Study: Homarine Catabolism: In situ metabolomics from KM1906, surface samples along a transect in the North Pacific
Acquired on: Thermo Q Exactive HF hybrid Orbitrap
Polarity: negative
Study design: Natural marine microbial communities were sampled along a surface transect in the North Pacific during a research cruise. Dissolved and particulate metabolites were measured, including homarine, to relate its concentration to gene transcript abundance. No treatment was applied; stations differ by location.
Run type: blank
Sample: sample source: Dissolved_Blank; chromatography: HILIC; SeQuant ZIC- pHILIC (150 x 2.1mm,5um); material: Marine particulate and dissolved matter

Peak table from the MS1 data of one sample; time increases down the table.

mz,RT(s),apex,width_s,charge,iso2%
122.071,275,9.9e4,44,-,-
206.163,275,8.6e4,22,-,-
61.036,277,8.7e4,26,-,-
336.899,277,8.6e4,17,-,-
152.035,277,8.4e4,29,-,-
134.972,277,7.7e4,25,-,-
114.935,277,5.2e4,14,-,-
83.035,279,3.3e5,20,-,-
134.035,279,1.0e5,18,-,-
82.029,279,9.2e4,6,-,-
68.013,279,8.6e4,8,-,-
124.051,279,5.9e4,13,-,-
95.032,282,1.4e5,25,-,-
163.014,282,6.7e4,6,-,-
311.986,282,5.0e4,10,-,-
167.057,283,8.1e4,44,-,-
82.960,283,5.3e4,11,-,-
123.960,284,6.0e4,8,-,-
136.040,284,5.7e4,7,-,-
96.959,284,8.8e4,16,-,-
206.046,284,7.9e4,12,-,-
78.966,284,4.9e4,11,-,-
170.027,284,4.8e4,5,-,-
161.035,285,1.6e5,34,-,-
102.055,285,1.1e5,40,-,-
61.027,285,5.0e4,10,-,-
124.028,285,4.3e4,5,-,-
129.055,286,6.7e4,35,-,-
292.892,286,6.2e4,16,-,-
189.038,287,8.3e4,32,-,-
168.050,287,7.8e4,9,-,-
337.907,287,5.1e4,12,-,-
144.045,288,2.2e5,41,-,-
212.133,289,1.4e5,26,-,-
265.896,289,8.9e4,19,-,-
88.039,289,7.4e4,33,-,-
107.035,290,3.3e5,7,-,-
61.036,290,9.9e4,19,-,-
72.992,290,7.7e4,9,-,-
258.922,290,7.4e4,19,-,-
112.998,290,6.5e4,10,-,-
93.017,290,4.9e4,17,-,-
152.035,291,9.3e4,21,-,-
96.959,291,7.1e4,10,-,-
109.941,291,6.6e4,15,-,-
170.996,291,4.6e4,22,-,-
227.997,292,2.5e5,21,-,-
137.940,293,1.7e5,64,-,-
132.056,294,3.0e5,9,-,-
91.029,294,2.8e5,7,-,-
92.024,294,2.3e5,7,-,-
82.040,294,2.2e5,5,-,-
123.056,294,1.8e5,4,-,-
68.013,294,1.7e5,14,-,-
111.055,294,1.6e5,7,-,-
65.997,294,1.5e5,6,-,-
81.045,294,1.3e5,7,-,-
148.051,294,1.3e5,8,-,-
105.045,294,1.1e5,8,-,-
98.024,295,9.0e4,38,-,-
215.083,296,7.9e4,10,-,-
63.961,296,7.0e4,7,-,-
117.018,296,6.6e4,14,-,-
167.057,296,8.0e4,12,-,-
91.029,299,2.9e5,10,-,-
82.040,299,2.3e5,5,-,-
313.931,299,1.4e5,17,-,-
129.060,299,6.7e4,7,-,-
115.026,299,6.2e4,7,-,-
211.912,300,3.4e5,7,-,-
212.240,300,1.7e5,22,-,-
61.970,300,6.7e4,5,-,-
212.235,301,2.9e5,7,-,-
206.163,302,6.2e4,11,-,-
64.000,303,1.4e5,60,-,-
87.008,303,6.0e4,9,-,-
146.097,304,7.8e4,109,-,-
135.035,305,8.0e4,17,-,-
123.958,305,7.1e4,5,-,-
284.268,306,8.4e4,26,-,-
61.978,307,2.9e5,4,-,-
211.277,308,1.7e5,14,-,-
124.050,308,9.3e4,5,-,-
417.906,308,1.2e5,9,-,-
114.935,308,8.0e4,11,-,-
122.024,309,1.4e5,28,-,-
227.058,309,1.1e5,10,-,-
316.922,310,1.8e5,14,-,-
243.900,311,1.2e5,6,-,-
212.018,313,1.5e5,57,-,-
129.091,313,1.4e5,18,-,-
124.026,313,1.2e5,8,-,-
115.039,314,1.0e5,6,-,-
61.942,319,2.9e5,18,-,-
62.032,319,1.9e5,9,-,-
339.928,320,2.0e5,37,-,-
62.023,320,1.4e5,7,-,-
227.071,321,2.9e5,18,-,-
249.893,322,2.3e5,29,-,-
231.944,325,2.9e5,38,-,-
243.900,326,1.3e5,11,-,-
61.116,327,1.9e5,31,-,-
273.077,328,3.3e5,25,-,-
124.048,328,1.4e5,12,-,-
98.024,328,1.1e5,19,-,-
249.977,329,2.3e5,44,-,-
184.007,331,2.6e5,37,-,-
112.998,331,1.1e5,5,-,-
88.003,332,1.4e5,8,-,-
122.024,333,3.2e5,19,-,-
212.240,333,2.6e5,10,-,-
91.029,334,2.4e5,4,-,-
82.040,334,2.4e5,4,-,-
134.035,334,2.1e5,11,-,-
123.056,334,2.0e5,8,-,-
65.997,334,1.7e5,10,-,-
68.013,334,1.4e5,16,-,-
92.024,334,1.4e5,13,-,-
137.035,334,1.1e5,13,-,-
82.029,334,9.6e4,12,-,-
136.051,334,8.4e4,16,-,-
114.019,334,8.0e4,11,-,-
227.072,334,1.1e5,18,-,-
284.268,334,9.7e4,47,-,-
215.083,334,7.2e4,10,-,-
139.058,336,1.9e5,24,-,-
281.249,336,9.2e4,48,-,-
316.922,337,1.2e5,13,-,-
473.283,337,1.0e5,71,-,-
117.018,337,7.5e4,13,-,-
401.899,337,7.1e4,4,-,-
96.959,337,5.4e4,12,-,-
132.056,338,3.3e5,5,-,-
62.012,338,2.7e5,5,-,-
101.060,338,2.0e5,125,-,-
78.966,338,9.0e4,29,-,-
180.090,339,1.9e5,19,-,-
212.132,339,1.6e5,56,-,-
129.055,339,5.7e4,6,-,-
157.012,340,6.9e4,50,-,-
101.980,341,7.3e4,13,-,-
160.040,341,5.7e4,15,-,-
178.081,342,1.5e5,21,-,-
144.975,342,6.0e4,10,-,-
313.932,343,1.5e5,36,-,-
146.097,343,7.7e4,23,-,-
257.936,343,6.8e4,16,-,-
72.992,344,6.3e4,6,-,-
336.328,345,1.3e5,18,-,-
122.071,345,6.0e4,5,-,-
180.094,345,3.0e5,30,-,-
168.050,345,7.4e4,22,-,-
154.014,346,1.1e5,26,-,-
238.128,346,5.3e4,10,-,-
132.056,347,3.4e5,5,-,-
211.912,347,3.4e5,7,-,-
190.002,347,8.8e4,19,-,-
135.097,348,1.0e5,22,-,-
169.098,348,4.7e4,16,-,-
124.025,348,3.8e4,5,-,-
129.055,351,5.2e4,11,-,-
61.115,352,2.2e5,11,-,-
100.039,352,6.9e4,6,-,-
219.175,352,5.9e4,13,-,-
112.998,352,5.5e4,11,-,-
84.008,353,2.5e5,149,-,-
258.922,353,6.0e4,28,-,-
91.029,354,2.9e5,6,-,-
82.040,354,2.5e5,4,-,-
82.029,354,1.2e5,6,-,-
99.019,354,1.0e5,7,-,-
81.045,354,6.9e4,11,-,-
94.029,354,5.7e4,19,-,-
96.959,354,5.7e4,11,-,-
143.071,354,4.7e4,8,-,-
101.023,355,8.5e4,40,-,-
221.155,356,8.9e4,17,-,-
164.065,356,5.3e4,7,-,-
115.076,357,3.3e5,138,-,-
61.001,357,2.5e5,18,-,-
235.122,357,1.8e5,140,-,-
72.992,357,7.2e4,6,-,-
109.941,357,5.9e4,6,-,-
165.019,357,5.1e4,7,-,-
103.998,358,1.5e5,30,-,-
117.018,359,8.2e4,15,-,-
152.035,359,5.4e4,8,-,-
164.035,360,5.3e4,12,-,-
292.192,361,5.0e4,14,-,-
212.240,362,8.7e4,9,-,-
100.039,363,4.4e4,6,-,-
117.055,364,4.5e4,4,-,-
135.035,365,7.1e4,26,-,-
336.899,366,8.7e4,12,-,-
293.177,367,9.5e4,47,-,-
146.024,367,7.5e4,60,-,-
283.630,367,7.2e4,30,-,-
115.003,367,4.1e4,8,-,-
200.002,368,9.7e4,29,-,-
93.019,368,7.1e4,8,-,-
172.122,368,7.0e4,33,-,-
227.065,369,1.0e5,122,-,-
137.940,371,1.3e5,120,-,-
112.998,371,8.7e4,6,-,-
215.083,371,5.9e4,16,-,-
151.039,371,5.4e4,18,-,-
107.035,372,3.0e5,11,-,-
132.056,372,2.7e5,7,-,-
91.029,372,2.2e5,11,-,-
137.024,372,1.5e5,7,-,-
145.051,372,1.3e5,12,-,-
227.202,372,9.6e4,44,-,-
68.013,373,1.4e5,8,-,-
148.051,373,9.1e4,21,-,-
163.062,373,8.4e4,8,-,-
189.078,373,7.4e4,11,-,-
124.051,374,9.2e4,6,-,-
65.997,374,6.1e4,12,-,-
212.241,375,1.2e5,13,-,-
65.013,376,1.7e5,8,-,-
134.035,376,1.6e5,19,-,-
105.045,376,1.3e5,16,-,-
150.067,376,1.2e5,17,-,-
81.045,376,1.0e5,7,-,-
206.163,376,8.8e4,92,-,-
133.051,376,7.4e4,9,-,-
238.128,377,6.2e4,12,-,-
61.036,378,8.8e4,41,-,-
135.970,378,8.3e4,119,-,-
96.008,378,7.3e4,13,-,-
135.944,379,3.4e5,215,-,-
211.912,380,2.8e5,17,-,-
227.069,380,9.3e4,38,-,-
129.055,380,7.2e4,50,-,-
103.998,381,1.9e5,13,-,-
256.237,381,1.9e5,54,-,-
112.998,381,6.2e4,7,-,-
169.098,382,8.3e4,23,-,-
88.039,382,8.2e4,54,-,-
135.035,382,6.9e4,48,-,-
212.018,383,1.6e5,85,-,-
89.023,383,2.6e5,41,-,-
172.991,383,2.5e5,23,-,-
61.001,384,2.6e5,7,-,-
165.019,384,6.6e4,15,-,-
208.934,385,6.0e4,11,-,-
124.022,385,5.0e4,19,-,-
284.268,386,8.6e4,12,-,-
135.944,387,3.3e5,83,-,-
161.035,387,9.0e4,34,-,-
170.996,388,6.5e4,5,-,-
61.027,388,4.8e4,10,-,-
109.941,389,6.4e4,19,-,-
132.056,390,3.2e5,6,-,-
91.029,390,3.1e5,5,-,-
82.040,390,3.1e5,6,-,-
92.024,390,2.6e5,5,-,-
82.029,390,2.3e5,6,-,-
105.045,390,1.9e5,11,-,-
65.997,390,1.9e5,6,-,-
136.051,390,1.7e5,7,-,-
124.051,390,1.1e5,5,-,-
95.024,390,1.1e5,10,-,-
101.023,390,8.7e4,65,-,-
97.040,390,8.6e4,13,-,-
96.008,390,7.8e4,7,-,-
68.013,391,1.9e5,12,-,-
86.024,391,1.5e5,5,-,-
114.019,391,9.9e4,10,-,-
111.019,391,8.8e4,19,-,-
281.249,391,6.4e4,9,-,-
154.087,392,1.1e5,23,-,-
195.939,393,5.8e4,10,-,-
212.133,394,1.4e5,20,-,-
227.058,394,9.7e4,17,-,-
168.050,394,6.8e4,8,-,-
221.155,395,1.0e5,52,-,-
132.056,396,3.2e5,4,-,-
147.067,396,1.5e5,10,-,-
146.097,396,7.2e4,23,-,-
88.003,396,5.1e4,8,-,-
189.030,399,5.9e4,15,-,-
61.036,399,7.3e4,7,-,-
169.098,400,6.4e4,19,-,-
132.056,401,3.2e5,4,-,-
91.029,401,2.8e5,6,-,-
92.024,401,2.3e5,4,-,-
65.013,401,2.2e5,4,-,-
105.045,401,1.7e5,3,-,-
123.056,401,1.7e5,5,-,-
68.013,401,1.7e5,4,-,-
136.051,401,1.5e5,5,-,-
111.055,401,1.5e5,7,-,-
110.035,401,1.4e5,6,-,-
122.071,401,7.9e4,99,-,-
87.008,401,7.2e4,11,-,-
215.082,402,6.9e4,16,-,-
188.035,403,1.8e5,39,-,-
155.009,403,6.3e4,16,-,-
144.045,403,6.0e4,22,-,-
212.235,406,2.0e5,15,-,-
152.035,407,1.3e5,50,-,-
336.899,407,8.7e4,64,-,-
72.992,407,7.9e4,27,-,-
176.035,407,4.5e4,8,-,-
164.035,408,2.5e5,31,-,-
61.036,408,9.7e4,50,-,-
112.998,408,7.1e4,21,-,-
233.924,408,4.9e4,6,-,-
332.884,408,4.8e4,7,-,-
168.050,409,6.2e4,14,-,-
63.961,409,5.2e4,18,-,-
215.046,410,7.0e4,8,-,-
109.040,412,3.1e5,8,-,-
212.133,412,1.3e5,15,-,-
100.039,412,6.8e4,8,-,-
107.024,412,6.3e4,9,-,-
151.040,412,5.4e4,19,-,-
132.056,413,3.4e5,4,-,-
107.035,413,3.4e5,7,-,-
61.017,413,2.8e5,16,-,-
145.051,413,1.8e5,4,-,-
171.067,413,1.2e5,11,-,-
212.241,413,1.1e5,18,-,-
131.035,413,9.7e4,8,-,-
169.098,413,9.1e4,12,-,-
146.097,413,7.4e4,26,-,-
283.630,413,6.1e4,7,-,-
215.082,414,6.3e4,20,-,-
177.030,415,7.7e4,39,-,-
150.067,415,8.7e4,8,-,-
163.062,415,8.0e4,11,-,-
123.952,415,4.0e4,11,-,-
130.040,416,9.8e4,13,-,-
188.093,416,5.7e4,11,-,-
195.906,418,6.3e4,9,-,-
118.040,418,6.2e4,14,-,-
208.934,418,4.9e4,7,-,-
238.128,419,6.7e4,21,-,-
189.030,419,6.4e4,9,-,-
373.968,420,1.4e5,18,-,-
212.019,421,1.3e5,10,-,-
139.998,421,1.1e5,16,-,-
221.984,421,9.2e4,25,-,-
281.249,421,4.8e4,14,-,-
138.066,421,4.7e4,13,-,-
212.133,422,1.4e5,28,-,-
168.050,422,8.8e4,39,-,-
117.928,422,8.6e4,76,-,-
249.970,422,6.6e4,14,-,-
95.024,424,6.7e4,25,-,-
114.935,424,4.3e4,6,-,-
93.045,425,8.4e4,21,-,-
94.029,427,5.6e4,30,-,-
211.912,427,2.3e5,8,-,-
146.024,427,6.6e4,16,-,-
72.992,427,5.8e4,13,-,-
122.024,427,3.7e4,6,-,-
195.906,428,7.0e4,5,-,-
151.040,428,4.6e4,11,-,-
195.939,428,4.5e4,9,-,-
61.001,429,3.3e5,42,-,-
176.929,429,6.3e4,8,-,-
88.003,429,4.7e4,9,-,-
258.922,430,8.3e4,39,-,-
206.163,430,6.4e4,13,-,-
292.062,433,7.8e4,9,-,-
216.922,434,6.2e4,12,-,-
281.249,434,6.1e4,11,-,-
117.018,435,8.6e4,12,-,-
61.027,435,6.2e4,15,-,-
212.237,437,2.2e5,7,-,-
215.083,437,8.8e4,24,-,-
93.019,437,8.6e4,8,-,-
122.975,437,5.8e4,9,-,-
212.017,437,1.6e5,7,-,-
157.012,437,8.0e4,32,-,-
178.996,438,7.6e4,5,-,-
157.007,438,4.9e4,5,-,-
61.001,439,3.3e5,16,-,-
137.035,439,1.4e5,40,-,-
188.093,439,7.2e4,99,-,-
72.992,439,7.2e4,12,-,-
208.934,439,5.1e4,19,-,-
82.029,440,2.4e5,10,-,-
81.045,440,2.1e5,5,-,-
86.024,440,1.8e5,10,-,-
138.066,440,1.7e5,13,-,-
114.019,440,1.3e5,6,-,-
284.268,440,7.9e4,26,-,-
96.008,440,7.8e4,5,-,-
63.961,440,7.4e4,47,-,-
74.024,440,7.0e4,7,-,-
143.071,440,4.6e4,10,-,-
120.056,441,3.3e5,9,-,-
115.076,441,3.2e5,24,-,-
105.045,441,2.5e5,9,-,-
157.051,441,2.3e5,15,-,-
123.055,441,2.3e5,12,-,-
171.067,441,2.2e5,9,-,-
